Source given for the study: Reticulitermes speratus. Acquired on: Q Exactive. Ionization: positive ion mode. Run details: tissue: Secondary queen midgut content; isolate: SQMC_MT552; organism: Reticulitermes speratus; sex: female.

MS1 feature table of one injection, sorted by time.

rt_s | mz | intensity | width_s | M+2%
155 | 679.335 | 5.7e4 | 16 | -
155 | 239.143 | 5.6e4 | 16 | -
155 | 359.947 | 5.2e4 | 36 | -
155 | 246.170 | 3.9e4 | 18 | -
155 | 277.910 | 3.7e4 | 26 | -
155 | 350.946 | 3.5e4 | 7 | -
155 | 232.191 | 3.5e4 | 12 | -
155 | 331.915 | 3.4e4 | 102 | -
155 | 335.972 | 3.2e4 | 12 | -
155 | 409.203 | 3.2e4 | 19 | -
155 | 353.946 | 2.3e4 | 14 | -
155 | 309.164 | 2.2e4 | 14 | -
156 | 302.233 | 9.7e4 | 38 | 93
156 | 357.927 | 3.8e4 | 38 | -
156 | 320.944 | 3.6e4 | 26 | -
156 | 303.885 | 3.5e4 | 21 | -
156 | 232.154 | 2.7e4 | 19 | -
156 | 316.987 | 2.4e4 | 93 | -
156 | 372.977 | 2.2e4 | 23 | -
159 | 538.163 | 1.3e5 | 43 | -
159 | 242.035 | 1.2e5 | 320 | -
159 | 285.206 | 6.3e4 | 66 | -
159 | 318.227 | 5.8e4 | 28 | -
159 | 236.113 | 3.4e4 | 8 | -
159 | 406.817 | 3.4e4 | 28 | -
159 | 272.186 | 2.7e4 | 19 | -
159 | 614.181 | 2.1e4 | 8 | -
161 | 223.097 | 9.4e4 | 45 | -
161 | 446.291 | 4.3e4 | 131 | -
161 | 238.092 | 3.2e4 | 26 | -
161 | 364.987 | 2.7e4 | 18 | -
161 | 235.137 | 2.6e4 | 40 | -
161 | 257.190 | 2.4e4 | 45 | -
161 | 304.282 | 2.4e4 | 29 | -
161 | 293.152 | 2.3e4 | 13 | -
163 | 272.197 | 6.6e4 | 56 | -
163 | 277.177 | 3.0e4 | 15 | -
163 | 368.884 | 2.8e4 | 47 | -
163 | 676.298 | 2.7e4 | 33 | -
163 | 834.241 | 2.3e4 | 32 | -
